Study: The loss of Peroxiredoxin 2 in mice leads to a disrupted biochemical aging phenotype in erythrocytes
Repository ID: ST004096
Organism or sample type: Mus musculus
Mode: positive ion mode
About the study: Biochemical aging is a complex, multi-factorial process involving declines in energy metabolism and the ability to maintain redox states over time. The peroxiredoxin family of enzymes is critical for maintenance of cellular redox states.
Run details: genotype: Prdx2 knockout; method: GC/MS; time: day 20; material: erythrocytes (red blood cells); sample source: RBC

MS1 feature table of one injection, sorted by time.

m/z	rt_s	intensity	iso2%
163.1	863	8.1e4	-
210.0	863	5.9e4	-
355.2	863	1.4e5	-
265.1	863	1.3e5	-
399.1	863	6.3e4	-
340.2	863	1.1e5	-
429.3	863	8.5e4	-
315.2	864	8.9e4	-
220.7	864	7.2e4	-
131.2	864	5.9e4	-
269.0	864	5.8e4	-
299.1	864	8.5e4	-
163.1	864	5.8e4	-
205.6	864	2.0e5	-
192.1	864	1.2e5	-
146.0	864	7.2e4	-
357.3	864	6.0e4	-
177.0	864	8.4e4	-
149.3	864	6.2e4	-
96.2	865	1.6e5	-
280.1	865	8.2e4	-
197.2	865	6.9e4	-
194.0	865	6.6e4	-
204.8	865	1.0e5	-
251.1	865	7.8e4	-
134.0	865	5.9e4	-
55.2	865	9.6e4	-
429.3	865	7.9e4	-
326.1	865	6.1e4	-
239.1	865	5.8e4	-
401.2	866	7.5e4	-
77.1	866	7.1e4	-
66.1	866	6.3e4	-
284.3	866	7.0e4	-
249.0	867	6.0e4	-
295.2	867	7.9e4	-
237.2	867	7.6e4	-
223.1	867	8.1e4	-
71.3	867	5.8e4	-
221.2	867	1.6e5	-
72.1	867	1.2e5	-
328.1	867	9.7e4	-
415.1	867	9.3e4	-
149.1	868	1.2e5	-
268.1	868	6.5e4	-
205.3	868	1.7e5	-
340.4	868	7.8e4	-
204.4	868	6.5e4	-
326.4	868	9.0e4	-
279.8	868	6.3e4	-
163.1	868	6.1e4	-
266.3	869	6.8e4	-
324.3	869	7.1e4	-
355.2	869	1.3e5	-
57.2	869	6.6e4	-
103.1	869	6.5e4	-
356.0	869	6.3e4	-
59.1	869	8.4e4	-
401.1	869	8.0e4	-
135.1	869	8.0e4	-
429.0	870	1.3e5	-
204.2	870	9.5e4	-
249.3	870	7.7e4	-
132.7	870	1.3e5	-
178.1	871	6.3e4	-
115.0	871	6.5e4	-
77.1	871	1.0e5	-
220.7	871	6.0e4	-
295.1	872	6.8e4	-
340.2	872	1.5e5	-
249.1	872	7.6e4	-
204.7	872	7.5e4	-
205.7	872	1.3e5	-
210.1	872	6.4e4	-
95.5	872	6.0e4	-
119.0	872	7.3e4	-
248.7	873	8.5e4	-
279.9	873	8.8e4	-
189.1	873	6.6e4	-
355.9	873	8.6e4	-
206.0	874	2.4e5	-
279.0	874	8.0e4	-
342.1	874	1.5e5	-
129.2	874	6.7e4	-
145.4	874	7.4e4	-
80.7	874	6.2e4	-
192.9	874	1.5e5	-
95.1	874	9.6e4	-
96.9	875	7.9e4	-
131.3	875	7.2e4	-
356.4	875	5.9e4	-
132.7	876	1.4e5	-
401.2	876	6.4e4	-
146.4	876	1.2e5	-
253.1	876	8.5e4	-
205.5	877	1.3e5	-
95.1	877	6.0e4	-
280.3	877	1.2e5	-
313.2	877	6.1e4	-
355.0	877	1.5e5	-
